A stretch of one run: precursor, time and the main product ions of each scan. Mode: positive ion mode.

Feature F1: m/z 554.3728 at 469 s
strong (>30%): 554.373
weak (<5%): 117.091 184.077 264.268 299.199 340.317 426.321

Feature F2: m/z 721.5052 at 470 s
strong (>30%): 184.074 721.511
medium (5-30%): 373.214 519.260
weak (<5%): 311.298

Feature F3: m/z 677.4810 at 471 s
strong (>30%): 677.479
medium (5-30%): 184.075 311.293
weak (<5%): 185.075 373.214

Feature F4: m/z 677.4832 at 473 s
strong (>30%): 677.480
medium (5-30%): 184.073
weak (<5%): 297.281 311.295

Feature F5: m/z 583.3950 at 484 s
strong (>30%): 583.394
weak (<5%): 389.256 447.290 519.260 520.258 563.384

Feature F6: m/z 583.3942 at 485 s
strong (>30%): 583.394
weak (<5%): 117.092 184.070 447.295 505.337 519.258 558.017

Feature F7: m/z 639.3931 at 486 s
strong (>30%): 639.392
medium (5-30%): 184.077 311.295 637.376

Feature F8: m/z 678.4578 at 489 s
strong (>30%): 678.455
medium (5-30%): 184.073 297.280 311.291
weak (<5%): 117.091 283.267

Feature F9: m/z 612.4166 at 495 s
strong (>30%): 612.415
weak (<5%): 184.080

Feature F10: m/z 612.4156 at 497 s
strong (>30%): 612.417
weak (<5%): 389.245 447.289

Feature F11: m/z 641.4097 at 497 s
strong (>30%): 639.392 641.409
weak (<5%): 354.340 638.384

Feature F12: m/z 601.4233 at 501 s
strong (>30%): 117.090 301.212 331.212 389.252 447.296 505.339 563.377
medium (5-30%): 175.133 186.129 329.090 503.313 506.339 543.352 561.368

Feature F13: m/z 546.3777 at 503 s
strong (>30%): 546.379
medium (5-30%): 434.253 543.387 544.388
weak (<5%): 225.078 377.200 435.252 436.263 437.215 489.326 543.332 544.319

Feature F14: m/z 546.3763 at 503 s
strong (>30%): 546.377
medium (5-30%): 322.126 434.252 543.390 544.317 544.366
weak (<5%): 377.198 435.247 505.283

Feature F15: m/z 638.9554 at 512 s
strong (>30%): 117.091 157.106 303.142 311.298 313.195 331.208 389.254 447.290 505.338 621.420 635.425 635.744 636.058 636.414

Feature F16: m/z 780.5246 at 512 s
strong (>30%): 184.075 780.524
medium (5-30%): 86.096 146.984 577.523 598.560 599.510 723.496

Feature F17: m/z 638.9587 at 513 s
strong (>30%): 157.104 175.133 184.889 226.948 311.299 389.248 447.295 505.334 635.418 635.751 636.082 636.410 637.372

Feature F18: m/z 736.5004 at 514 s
strong (>30%): 184.075 736.497
medium (5-30%): 185.079 734.569

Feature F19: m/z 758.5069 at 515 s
strong (>30%): 184.075
medium (5-30%): 185.078 758.509

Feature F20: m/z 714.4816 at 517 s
strong (>30%): 184.074 714.483
medium (5-30%): 226.952 311.293 575.509
weak (<5%): 184.890

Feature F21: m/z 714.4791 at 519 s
strong (>30%): 184.074 714.482
medium (5-30%): 226.953 310.832 311.298 312.303

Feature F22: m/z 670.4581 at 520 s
strong (>30%): 670.456
medium (5-30%): 226.951 283.262 311.296 667.438 668.629
weak (<5%): 184.072 622.008

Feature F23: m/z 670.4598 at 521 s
strong (>30%): 670.456
medium (5-30%): 283.264 311.295
weak (<5%): 184.076 184.892 389.254 505.343 622.021 668.621

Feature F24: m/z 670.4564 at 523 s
strong (>30%): 670.456
weak (<5%): 184.070 226.953 264.931 283.263 311.298 312.298 619.396 622.026 667.419 668.620

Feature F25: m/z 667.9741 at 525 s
strong (>30%): 175.137 226.950 283.262 311.294 312.300 447.292 622.029
medium (5-30%): 157.102 184.076 389.249 505.328 665.426

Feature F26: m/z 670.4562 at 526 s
strong (>30%): 670.455
weak (<5%): 175.134 186.125 233.172 283.265 297.288 311.294 389.255 447.290 505.341 563.369 621.412 667.420 668.618

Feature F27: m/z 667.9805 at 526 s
strong (>30%): 117.091 157.103 226.954 283.266 311.297 331.210 389.254 447.299 622.033 665.415
medium (5-30%): 158.966 175.129 186.127 505.335

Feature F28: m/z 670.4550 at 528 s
strong (>30%): 670.456
weak (<5%): 117.091 175.140 226.955 283.268 297.277 311.296 312.295 389.255 505.333 563.371 622.027 667.407 668.614

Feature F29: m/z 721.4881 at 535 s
strong (>30%): 184.074 721.490
medium (5-30%): 184.049 185.076 311.299 339.321
weak (<5%): 361.278 719.484

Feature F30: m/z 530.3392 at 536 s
strong (>30%): 530.337
medium (5-30%): 527.393 528.321
weak (<5%): 158.966 184.884

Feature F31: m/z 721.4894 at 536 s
strong (>30%): 184.073 721.487
medium (5-30%): 185.078 311.289 339.326

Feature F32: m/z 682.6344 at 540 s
strong (>30%): 297.279 311.295 682.632
medium (5-30%): 283.263 284.267 298.281 312.296 398.362
weak (<5%): 679.454

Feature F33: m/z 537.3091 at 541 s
strong (>30%): 537.308
medium (5-30%): 184.889 200.951 282.278

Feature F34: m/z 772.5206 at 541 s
strong (>30%): 184.074 772.522
medium (5-30%): 185.077 195.004 226.951
weak (<5%): 769.468 770.467

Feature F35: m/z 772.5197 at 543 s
strong (>30%): 184.074 772.520
medium (5-30%): 195.002 226.953
weak (<5%): 86.097 185.077

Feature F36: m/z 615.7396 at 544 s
strong (>30%): 615.738
medium (5-30%): 90.977 216.920 264.271 540.012

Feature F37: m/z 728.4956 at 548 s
strong (>30%): 728.494
medium (5-30%): 184.075
weak (<5%): 175.136 186.127 252.875 320.864 339.289 339.324 388.847 389.244 505.329 621.421 725.674 726.503

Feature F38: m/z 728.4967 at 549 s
strong (>30%): 728.495
weak (<5%): 117.091 175.133 184.071 226.952 311.297 320.862 339.290 389.247 505.317 563.367 627.526 725.495 726.547

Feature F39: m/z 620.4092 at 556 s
strong (>30%): 477.987 540.003 558.013
medium (5-30%): 289.944 331.953 351.960 393.968 413.976 415.969 455.984 457.978 475.990 541.006 620.409

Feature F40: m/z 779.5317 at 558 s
strong (>30%): 184.074 779.526
medium (5-30%): 146.982 722.541 776.167 776.496 776.841 777.569
weak (<5%): 86.097 226.951 389.244 598.550 723.475 724.517

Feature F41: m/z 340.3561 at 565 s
strong (>30%): 340.356
medium (5-30%): 88.076 338.341
weak (<5%): 184.890

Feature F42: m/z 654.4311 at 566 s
strong (>30%): 654.432
medium (5-30%): 158.966 216.923 226.952 311.295

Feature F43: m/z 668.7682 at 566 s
strong (>30%): 226.951 311.293 622.028 668.768
medium (5-30%): 158.964 283.262 312.293

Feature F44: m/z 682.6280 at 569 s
strong (>30%): 283.262 297.279 311.294 312.296 682.625
medium (5-30%): 216.922 226.950 284.266 298.280 398.361 399.365 679.447
weak (<5%): 679.103

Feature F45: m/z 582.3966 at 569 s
strong (>30%): 582.399
medium (5-30%): 90.977 158.962 184.890 226.952 242.846 243.938 252.874 310.834

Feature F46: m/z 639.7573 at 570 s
strong (>30%): 639.753
medium (5-30%): 129.988 158.964 226.950 242.843 265.963 311.293
weak (<5%): 88.075 354.336

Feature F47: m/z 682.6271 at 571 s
strong (>30%): 283.263 297.278 311.292 682.629
medium (5-30%): 216.921 226.951 284.272 298.281 312.296 398.361 399.361 679.108 679.452

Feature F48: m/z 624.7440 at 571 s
strong (>30%): 622.023
medium (5-30%): 540.000 623.025
weak (<5%): 558.011

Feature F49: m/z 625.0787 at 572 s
strong (>30%): 622.023
medium (5-30%): 540.001 623.026
weak (<5%): 477.986 558.010

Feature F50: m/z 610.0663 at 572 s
strong (>30%): 184.073 610.065
medium (5-30%): 104.107 184.892 200.950 226.953 590.463 608.455
weak (<5%): 185.076 310.314

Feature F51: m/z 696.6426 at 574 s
strong (>30%): 311.293
medium (5-30%): 312.296 696.644

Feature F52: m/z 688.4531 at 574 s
strong (>30%): 688.448
medium (5-30%): 216.923 226.951 312.298
weak (<5%): 90.977

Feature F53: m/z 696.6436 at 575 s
strong (>30%): 311.293
medium (5-30%): 312.296 696.642

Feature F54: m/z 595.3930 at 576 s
strong (>30%): 595.393
medium (5-30%): 90.976 158.966 184.889 226.951 252.873 253.874 320.858 346.782

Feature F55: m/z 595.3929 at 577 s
strong (>30%): 595.391
medium (5-30%): 90.976 129.986 158.965 184.887 226.950 252.874 320.860
weak (<5%): 216.924

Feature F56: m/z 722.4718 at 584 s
strong (>30%): 184.073 226.949 722.472
medium (5-30%): 90.978 158.962 216.920 243.938 252.873 720.593
weak (<5%): 311.290

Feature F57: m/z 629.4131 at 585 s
strong (>30%): 629.414
medium (5-30%): 90.976 158.964 226.950 252.873 571.362
weak (<5%): 117.091 184.888 627.431 627.901

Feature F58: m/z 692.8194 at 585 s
strong (>30%): 311.291
medium (5-30%): 184.072 226.950 312.294 690.460 690.966

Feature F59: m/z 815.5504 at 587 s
strong (>30%): 184.072 815.552
medium (5-30%): 185.074 207.996 226.951
weak (<5%): 627.528 628.528 812.516 813.533

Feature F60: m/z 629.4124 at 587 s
strong (>30%): 629.414
medium (5-30%): 90.977 129.987 158.962 184.887 218.918 226.948 571.353
weak (<5%): 200.952 252.877 627.439

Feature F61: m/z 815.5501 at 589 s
strong (>30%): 184.071 815.550
medium (5-30%): 207.997 226.948 627.525
weak (<5%): 158.964 185.076 341.299 605.546 628.527 812.522 813.531

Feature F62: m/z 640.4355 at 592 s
strong (>30%): 640.436
medium (5-30%): 129.987 158.965 226.950 265.964 614.742 615.412 638.746
weak (<5%): 252.874

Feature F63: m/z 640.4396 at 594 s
strong (>30%): 640.436
medium (5-30%): 129.988 200.948 226.950 265.961 638.736
weak (<5%): 158.965 197.971 216.921 311.291 320.865 637.545

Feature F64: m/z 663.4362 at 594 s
strong (>30%): 226.949 663.435
medium (5-30%): 90.976 129.990 158.964 184.888 252.875 253.870 265.963 311.291 320.860 660.408
weak (<5%): 388.839 661.440

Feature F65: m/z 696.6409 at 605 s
strong (>30%): 311.292
medium (5-30%): 226.949 312.294 696.644

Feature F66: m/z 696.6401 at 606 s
strong (>30%): 311.292
medium (5-30%): 226.950 312.296 696.643

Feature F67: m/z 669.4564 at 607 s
strong (>30%): 226.950 669.457
medium (5-30%): 158.965 311.292 362.923 656.917 667.915
weak (<5%): 90.977 129.988 200.954 265.961 283.260 384.344 649.091

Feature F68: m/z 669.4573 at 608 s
strong (>30%): 226.950 669.462
medium (5-30%): 90.977 158.963 265.958 283.260 311.288 667.929
weak (<5%): 129.992 216.922 227.953 622.020 666.425 667.632

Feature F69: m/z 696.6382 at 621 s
strong (>30%): 311.292
medium (5-30%): 216.919 226.950 312.295 696.643
weak (<5%): 158.965 218.919

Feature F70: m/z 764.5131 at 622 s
strong (>30%): 226.949 623.495 624.499
medium (5-30%): 90.976 93.070 158.966 184.071 216.920 265.961 313.270 352.889 354.270 422.882 625.499

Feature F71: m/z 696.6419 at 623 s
strong (>30%): 311.291
medium (5-30%): 158.964 226.950 312.296 696.640
weak (<5%): 218.917

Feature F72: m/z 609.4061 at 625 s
strong (>30%): 609.407
medium (5-30%): 129.986 158.964 200.951 226.948 265.959
weak (<5%): 218.920

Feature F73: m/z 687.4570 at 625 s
strong (>30%): 687.451
medium (5-30%): 129.985 158.963 197.974 216.919 218.918 226.952 243.941 255.934 311.292 312.299 352.896 671.927 685.431

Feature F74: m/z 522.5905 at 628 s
strong (>30%): 522.592
medium (5-30%): 184.887 216.921 252.875
weak (<5%): 80.947 158.965

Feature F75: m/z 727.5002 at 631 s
strong (>30%): 727.501
medium (5-30%): 158.963 216.920 226.951
weak (<5%): 129.987 252.871 255.927 352.896

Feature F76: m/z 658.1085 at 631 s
strong (>30%): 658.103
medium (5-30%): 158.965 216.922 218.918 226.948 655.484
weak (<5%): 90.976 129.986 320.858 656.495

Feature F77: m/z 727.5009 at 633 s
strong (>30%): 727.501
medium (5-30%): 216.919 226.950
weak (<5%): 158.963 255.935 265.957 320.863

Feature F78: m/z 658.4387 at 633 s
strong (>30%): 658.438
medium (5-30%): 158.964 216.921 226.950 655.484
weak (<5%): 90.976

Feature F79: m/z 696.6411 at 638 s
strong (>30%): 311.292
medium (5-30%): 158.964 218.918 226.951 312.294 696.644
weak (<5%): 313.299

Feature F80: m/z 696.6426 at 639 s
strong (>30%): 311.292
medium (5-30%): 158.964 226.950 312.295 696.643
weak (<5%): 216.920

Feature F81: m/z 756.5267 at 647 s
strong (>30%): 216.924 226.950 756.520
medium (5-30%): 90.978 129.988 158.964 218.921 265.962 352.898 362.920 420.882

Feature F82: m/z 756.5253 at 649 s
strong (>30%): 226.950 756.518
medium (5-30%): 129.986 158.964 216.921 218.917 265.960 352.896 420.892
weak (<5%): 362.922

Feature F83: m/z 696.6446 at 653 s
strong (>30%): 311.292
medium (5-30%): 218.920 226.950 312.296 696.643
weak (<5%): 158.965

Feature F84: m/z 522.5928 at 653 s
strong (>30%): 264.268 522.594
medium (5-30%): 90.976 129.989 158.964 184.887 226.946 282.279
weak (<5%): 216.922 218.915 252.874 253.269 265.267 270.310

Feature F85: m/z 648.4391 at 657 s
strong (>30%): 648.436
medium (5-30%): 226.949
weak (<5%): 90.975 129.988 158.964 197.980 200.955 216.925 243.939 265.965 645.479

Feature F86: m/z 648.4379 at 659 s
strong (>30%): 648.438
medium (5-30%): 158.966 226.951
weak (<5%): 129.987 216.920 243.941 304.972

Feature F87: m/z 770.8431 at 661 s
strong (>30%): 226.950
medium (5-30%): 158.964 265.959 294.936 362.924 430.908
weak (<5%): 227.953

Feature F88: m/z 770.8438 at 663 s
strong (>30%): 226.951
medium (5-30%): 90.976 158.965 265.963 294.937 362.924 430.908
weak (<5%): 227.955

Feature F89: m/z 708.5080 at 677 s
strong (>30%): 265.961 495.263 551.327 552.327 607.387 608.389 663.450 664.449
medium (5-30%): 129.987 158.964 216.927 226.949 496.269 609.394

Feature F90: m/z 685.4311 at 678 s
strong (>30%): 685.431
weak (<5%): 158.964 226.951 297.276 311.294 667.454 682.128 682.464 682.625

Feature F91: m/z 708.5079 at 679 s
strong (>30%): 495.262 551.324 552.329 607.386 608.390 663.448 664.453
medium (5-30%): 129.986 226.952 439.202 496.264 553.328 609.392 665.456

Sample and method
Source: Mus musculus
Instrument: impact
Preparation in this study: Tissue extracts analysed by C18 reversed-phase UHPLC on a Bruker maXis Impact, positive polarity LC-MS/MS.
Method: C18 RP-UHPLC positive maXis Impact
Treatment: Trichomonas colonization
Material: cervix
Tags: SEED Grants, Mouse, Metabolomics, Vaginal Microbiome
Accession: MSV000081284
